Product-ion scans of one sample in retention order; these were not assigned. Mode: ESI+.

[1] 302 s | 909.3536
120.0513 58
121.0603 50
123.0882 49
266.1440 54
281.1224 53
283.0010 127
437.1841 999
438.1903 350
490.1243 64
491.1288 50
491.1754 52
493.1451 56
495.1440 248
496.1456 90
497.1434 85
497.3922 50
511.1458 52
650.5113 49
750.5109 54
792.0624 66
848.4758 50
905.3994 54

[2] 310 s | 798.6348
90.9878 68
111.0837 68
119.0559 85
183.9465 69
184.0499 999
186.0531 59
194.9807 66
208.0751 62
220.1676 63
324.2719 69
381.1791 49
382.1889 51
437.1833 230
438.1835 286
439.1946 98
526.2906 61
586.2599 49
589.5424 57
655.5648 141
661.0659 63
737.4331 52
798.6395 100

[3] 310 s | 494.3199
84.0404 71
105.0786 87
111.0480 68
117.0338 64
149.1060 90
169.0143 75
179.1523 69
184.0507 130
217.1074 79
247.1272 71
303.1029 65
311.2841 67
339.2110 67
404.9667 67
411.1550 80
437.1854 999
438.1889 338
439.1995 94
459.1717 67
469.7366 77
475.3674 72
494.3222 204

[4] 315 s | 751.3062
124.9705 25
184.0498 210
185.0488 37
186.0758 26
337.0919 550
338.0953 138
338.2963 46
339.0959 51
339.2873 42
341.2497 27
361.2614 110
362.2654 86
363.2838 29
392.2835 36
437.1848 999
437.2499 37
438.1888 320
439.1923 30
536.3483 26
613.5534 36
748.5995 36
748.6479 26

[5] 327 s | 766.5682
113.1006 57
119.0517 57
146.9548 95
184.0512 999
185.0522 191
186.0608 68
187.0645 59
222.8753 57
239.9081 64
339.2755 84
437.1863 75
438.1945 75
451.1941 59
563.5335 110
577.5085 110
627.5186 99
629.5540 73
707.4998 154
708.5014 72
709.4985 85
762.5827 65
766.5783 128

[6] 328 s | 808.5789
119.1493 128
124.9773 118
137.1085 124
145.0286 116
146.9557 215
165.1440 116
184.0499 999
185.0559 130
210.9587 116
229.1929 124
266.2448 118
362.2655 116
368.2571 132
391.1806 118
419.1306 114
437.1830 441
441.2250 137
525.2606 110
627.5457 122
682.5153 112
749.4998 128
808.5756 482

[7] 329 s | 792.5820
84.0532 69
146.9547 62
183.9961 67
184.0503 999
185.0548 144
186.0521 83
198.9514 60
266.2374 58
267.2547 53
339.2764 111
437.0798 54
459.2443 52
479.1916 55
535.0696 60
603.5316 73
605.5509 164
606.5460 104
733.5262 77
735.5234 102
788.6088 83
790.6078 52
792.5767 80

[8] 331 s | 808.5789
86.0634 95
96.9908 119
98.0237 98
104.0740 223
134.9748 101
138.9703 106
140.9722 101
146.9537 413
149.1060 114
184.0494 999
185.0547 262
389.3070 100
541.1426 111
599.4836 96
604.5372 168
625.5158 307
627.5286 98
627.5443 114
745.4930 100
749.5003 280
750.5042 164
808.5804 123

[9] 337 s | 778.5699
95.0505 152
120.0496 129
123.0884 129
137.1364 148
146.9550 324
176.1288 140
183.0991 133
184.0513 999
185.0533 216
186.0521 133
339.2766 273
361.2596 192
388.2750 131
389.2930 267
392.2821 233
407.1738 239
408.1669 226
418.2940 202
577.5231 204
591.4842 133
723.4879 609
776.5474 156

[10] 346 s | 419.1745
141.0596 106
153.0996 50
174.1264 95
180.9718 56
182.0889 64
211.1291 74
221.0329 64
232.9413 45
285.0977 149
286.0944 59
287.9603 74
295.1739 84
299.1493 85
321.1377 80
321.2040 68
322.1989 50
338.2122 68
353.1696 78
382.3638 81
414.3093 53
417.2441 73
419.1740 999

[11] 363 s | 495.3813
90.0267 807
120.0256 628
133.0390 999
186.9719 794
195.1112 615
200.9840 794
232.9565 423
242.2708 589
271.3064 564
311.1964 602
327.1894 500
330.8347 576
340.3323 666
373.1065 820
380.1203 576
429.2764 602
467.1851 487
479.1284 525
486.8088 820
488.8197 435
493.2292 615
493.2690 589

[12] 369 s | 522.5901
89.0218 69
113.1279 61
122.0666 59
133.9440 56
151.0178 62
152.9592 64
184.0471 101
222.8719 76
236.1594 56
268.2757 60
270.2945 76
279.2121 67
286.2790 64
289.8387 66
341.2934 54
435.4556 89
441.4999 81
457.9195 60
461.3846 57
466.4371 70
495.5181 75
522.5895 999

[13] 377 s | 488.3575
107.0529 36
119.0517 33
127.0061 37
135.0505 40
233.1661 28
295.1160 30
305.1410 86
308.7106 30
315.2603 31
328.4057 32
347.3624 26
377.2191 28
383.1341 27
397.1637 27
399.1908 31
420.8376 34
422.4542 35
442.0773 34
458.2395 37
485.4765 26
486.3836 36
488.3573 999

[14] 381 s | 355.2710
99.0264 83
185.0683 75
196.0733 80
250.2435 65
259.0022 56
268.2793 46
270.2628 48
282.2671 66
297.1411 80
298.3040 80
340.3433 68
353.3494 43
355.2698 999

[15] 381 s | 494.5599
119.0538 26
128.0434 20
132.9519 22
161.0734 21
184.0473 26
242.2605 21
246.0283 22
268.3151 21
270.3002 40
282.0867 20
311.2384 20
331.2108 29
335.1043 24
363.1600 26
417.3171 22
434.3243 25
450.1134 22
450.5058 20
473.4233 28
483.2580 24
491.4295 20
494.5600 999

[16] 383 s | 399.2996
106.0307 88
119.0604 88
123.0860 127
124.0564 78
163.0884 141
167.0118 86
170.0706 106
207.0582 74
207.0926 84
217.1074 80
238.9390 98
239.1357 90
247.1147 76
283.0860 106
297.1240 129
310.3307 80
311.0106 84
339.3318 119
340.3580 131
340.7946 117
379.1132 100
399.3008 999

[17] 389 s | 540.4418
48.9224 99
68.9593 99
89.0229 357
90.0269 78
131.0398 139
133.0565 999
134.0648 83
151.0711 83
177.0896 393
186.1681 84
195.0994 100
239.1346 144
265.1480 123
282.2600 174
283.1617 149
283.2654 104
286.2827 96
290.9062 84
327.1881 658
328.1914 199
536.6072 79
537.5755 342

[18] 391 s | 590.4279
68.9264 193
119.0560 168
137.1598 259
138.0298 153
175.1144 153
211.9215 215
227.1580 204
263.1044 233
264.1599 179
310.2960 157
311.3018 168
364.2587 168
459.3041 190
505.3472 186
524.0724 274
541.8046 266
587.5477 266
587.5922 164
588.3754 215
588.5344 288
588.5876 160
590.4273 999

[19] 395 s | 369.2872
89.8984 99
95.0479 119
95.9575 129
189.1448 119
212.8339 91
232.1196 145
240.2467 106
264.7285 65
266.1440 84
268.2498 95
271.1491 101
276.0422 50
276.2801 73
302.8085 60
317.2575 58
324.3093 119
354.2953 95
366.3974 101
369.2884 999

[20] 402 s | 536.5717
88.0414 51
94.0348 48
106.9598 48
119.0528 48
120.0539 61
129.0511 71
155.0394 55
160.9826 61
281.2794 45
282.2634 268
284.2804 130
285.9901 43
299.2874 98
300.2968 44
310.3552 52
324.3076 50
338.3290 49
363.1550 46
429.0826 48
453.9299 56
489.9321 44
536.5726 999

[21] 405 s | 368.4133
125.0528 58
151.0839 105
196.0649 114
217.0868 91
240.2437 114
244.1359 140
320.1181 96
324.3134 168
325.3161 149
366.4052 86
368.4173 999

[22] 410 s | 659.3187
46.9608 107
105.0338 102
123.0088 105
125.0528 122
128.0480 95
134.0616 90
266.2642 99
341.3063 104
363.2764 114
439.1994 264
455.3332 99
472.1439 105
495.2582 219
503.3067 87
551.3157 152
583.2748 139
607.3850 194
611.4730 87
613.3204 109
639.0395 97
639.3327 134
659.3198 999

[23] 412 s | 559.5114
121.0801 133
149.1074 142
166.0752 104
179.0990 92
183.0479 83
202.1102 140
214.1470 133
265.1072 120
282.2570 140
332.2426 142
338.3656 101
349.2283 101
384.3255 86
409.2947 129
465.5150 108
493.1673 122
515.3163 126
556.5811 106
557.4350 113
557.5099 88
557.5701 122
559.5122 999

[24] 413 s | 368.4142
121.0648 46
137.1038 97
149.0720 72
189.0301 97
209.2471 68
264.2017 41
281.8797 75
324.3098 112
324.3393 70
326.3048 67
332.3188 51
348.2482 34
368.4131 999

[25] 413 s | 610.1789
96.0549 200
97.0691 156
149.0199 193
167.0375 169
168.0308 154
170.1587 164
177.0878 159
225.0203 258
239.0768 270
241.0722 250
284.9941 638
285.9969 301
299.0460 448
344.9653 173
355.0602 999
356.0616 392
357.0493 185
358.0774 164
418.9866 236
419.9857 188
487.9673 183
608.4034 229

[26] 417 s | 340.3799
91.0144 115
111.0565 92
132.0707 84
173.0760 134
213.0952 121
258.1583 113
297.1378 117
324.3186 80
338.1428 50
338.3329 103
340.3820 999

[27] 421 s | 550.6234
102.0312 103
110.0278 105
116.0057 87
133.0299 75
134.0593 91
147.0711 81
154.0039 85
223.0564 73
263.1803 132
267.7196 94
268.2827 96
283.2701 76
284.2745 124
311.2701 82
313.1635 462
331.1856 78
390.3864 96
521.5767 81
525.6844 85
536.5928 76
548.5573 120
550.6222 999

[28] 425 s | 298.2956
95.0479 123
102.0558 218
103.0643 82
107.0281 119
116.0731 270
128.0748 102
132.0157 106
137.0664 99
139.0453 89
159.1712 99
182.0646 89
200.1785 82
213.0804 125
214.1952 132
225.0171 108
242.2383 147
254.1298 134
256.1240 91
256.2513 125
281.2931 151
296.2779 182
298.2960 999

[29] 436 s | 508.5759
124.0875 27
147.0881 28
177.0668 39
177.0906 41
232.0987 31
242.2294 24
242.2711 33
243.2702 27
255.2153 24
256.2447 104
257.2456 27
283.1531 25
283.2434 27
284.3139 32
297.2681 27
354.3744 28
446.6536 25
490.0251 28
492.5499 29
506.2861 25
506.5211 34
508.5748 999

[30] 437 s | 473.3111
173.0122 29
187.7776 24
229.0819 25
249.0505 441
250.0510 101
274.0050 24
287.9032 24
302.7535 24
305.0756 25
305.1172 568
306.1184 110
307.1240 22
323.1347 22
359.2034 21
360.7688 23
361.1830 999
362.1850 268
363.1914 82
417.1591 23
417.2469 188
418.2508 40
419.2487 42

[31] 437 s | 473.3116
133.8269 50
147.0904 72
151.1231 47
157.0638 48
163.0884 39
197.1271 37
235.0307 42
249.0518 175
250.0524 112
297.7961 39
305.1158 999
306.1183 116
307.1311 51
316.9180 41
361.1813 849
361.3844 38
362.1877 184
363.2015 53
364.1940 54
417.2451 128
418.2524 106
473.3109 49

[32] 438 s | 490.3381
183.9206 25
209.0714 21
242.2738 26
249.0507 156
250.0508 35
251.0589 24
257.8294 22
304.6971 24
304.7491 22
305.1165 363
306.1176 92
307.1291 23
339.0866 26
361.1814 999
362.1829 149
363.1891 37
417.2462 285
418.1359 22
418.2511 59
419.2649 25
473.3112 79
474.3123 74

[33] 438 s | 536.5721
88.0358 39
102.0573 31
107.9436 31
150.0130 42
172.1408 30
195.0696 34
226.0953 31
253.2055 32
267.2481 34
270.2961 74
282.2614 150
282.3024 42
284.2770 140
299.2896 38
409.4397 40
492.5529 47
495.2874 154
515.8943 31
517.6025 34
521.5902 31
534.5849 71
536.5726 999

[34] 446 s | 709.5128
147.0253 74
166.0779 69
184.0520 185
185.0576 118
216.8996 71
495.2599 176
496.2530 112
551.3226 258
552.3334 69
607.3870 244
608.3908 93
653.2048 71
663.4438 248
664.4512 78
667.2339 999
667.3242 89
668.2393 339
669.2342 700
670.2368 164
671.2290 142
685.2454 110
686.2447 109

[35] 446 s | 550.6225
89.0238 136
107.0538 85
123.0155 82
134.0409 105
149.0317 105
184.8656 85
268.1558 88
270.2941 102
281.2728 93
282.3007 84
285.2948 84
294.9555 82
298.3282 152
355.0146 88
365.3636 90
402.2152 102
404.6630 76
508.5295 77
509.3188 73
531.4753 82
548.6158 131
550.6231 999

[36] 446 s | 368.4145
69.9623 102
107.0303 95
110.0633 66
134.0547 115
147.9236 75
154.0582 78
162.9666 54
183.0965 74
213.0982 66
213.1243 75
233.0872 90
245.1716 48
247.1524 75
284.3151 59
285.1538 69
291.0930 90
310.1453 56
326.3231 66
353.3496 63
355.1457 51
365.8767 56
368.4128 999

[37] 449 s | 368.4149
161.9960 72
166.0780 71
200.8376 65
213.0916 79
215.8206 75
222.0896 91
231.9322 68
247.7654 63
254.1493 85
266.0536 63
268.2438 69
270.1454 72
278.9139 93
282.3108 61
283.9935 87
324.3145 96
330.7807 101
337.1202 91
348.2487 74
351.1745 71
353.3498 99
368.4143 999

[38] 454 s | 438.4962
86.0580 63
87.0052 77
110.0342 87
170.9691 82
197.9881 75
200.8067 62
214.2230 72
215.2310 85
241.1478 43
254.1209 102
255.9433 53
264.1730 65
270.2992 83
271.3134 47
331.2004 63
373.1416 118
375.6920 40
417.7890 73
436.4749 72
438.4962 999

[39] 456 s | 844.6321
87.0070 40
97.0671 36
146.9567 95
184.0498 999
185.0566 70
299.2768 39
339.2918 37
389.2910 39
475.3072 39
584.7596 37
656.5829 44
743.5302 41
749.4901 54
756.5691 58
782.5683 68
783.5492 41
784.5568 44
785.5480 81
786.5961 124
787.6013 103
788.5719 57
789.5921 46

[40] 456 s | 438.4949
113.1028 144
130.9716 97
132.9497 117
156.9916 86
171.0054 108
186.1997 135
197.0044 99
199.0075 88
203.1547 165
207.0842 129
213.0721 108
239.1266 101
240.2532 144
244.9258 142
262.0413 115
271.3066 142
337.1726 131
344.6593 99
352.2407 149
383.8311 115
436.4236 122
438.4955 999

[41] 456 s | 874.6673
146.9531 95
184.0507 999
185.0576 49
191.0750 47
194.0935 47
324.0467 58
541.3281 50
667.5858 52
723.4830 47
746.6193 62
750.5372 57
772.6245 53
806.5084 49
808.5847 189
809.5828 129
812.5909 59
813.5660 81
815.5968 54
815.6575 53
817.6016 47
818.6182 66
874.6600 141

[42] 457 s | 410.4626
81.0054 64
86.0561 57
107.0159 66
130.9329 66
142.9743 64
156.9840 69
158.1646 58
166.9913 69
172.9949 60
188.9864 56
190.9732 53
194.0768 56
200.9981 53
205.0349 81
246.7399 53
270.3021 53
295.9977 57
314.1881 65
320.8052 62
356.8635 63
364.0916 84
410.4620 999

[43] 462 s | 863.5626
104.0741 146
111.0879 126
184.0505 219
186.0515 135
265.2337 114
265.3082 120
283.0066 156
287.9807 215
303.9906 181
330.0145 116
423.2881 133
504.3435 169
508.1978 124
578.5746 133
603.5344 999
604.5309 529
677.0524 116
766.9880 124
792.5930 167
794.6025 150
808.5827 225
860.5460 131

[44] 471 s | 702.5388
87.0646 167
111.0838 156
135.0859 131
177.1357 119
184.0449 146
203.0103 106
228.9114 113
248.2195 127
265.2340 134
266.2646 213
279.2528 188
337.0920 119
339.2767 999
340.2789 225
341.2870 146
369.1776 142
390.2650 134
446.9060 111
459.7732 142
473.8134 131
524.8148 134
562.7853 136

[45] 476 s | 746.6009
52.0431 63
109.0683 83
184.0501 999
186.0563 83
195.0918 70
204.9323 83
208.1468 90
278.8737 72
292.1316 73
313.2690 67
356.1427 77
387.9037 70
396.8783 70
556.0139 83
561.1492 80
577.4989 80
589.2094 80
623.6849 115
640.6283 67
673.8901 77
688.7300 83
744.5734 100

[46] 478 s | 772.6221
138.0717 124
184.0495 999
185.0493 106
213.1009 98
214.0918 126
249.1377 136
322.1917 112
339.2805 192
370.2320 96
439.1727 98
442.8716 110
500.2740 142
556.3889 96
592.8146 158
604.5222 136
610.7308 120
612.6729 98
631.5386 122
640.8145 104
660.6520 132
728.9021 102
772.6173 152

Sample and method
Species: Homo sapiens
Mass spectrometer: maXis
Sample: material: mouth rinse; method: C18 reversed-phase, positive ESI, maXis qTOF
Title: Cross Sectional CF Sputum Samples
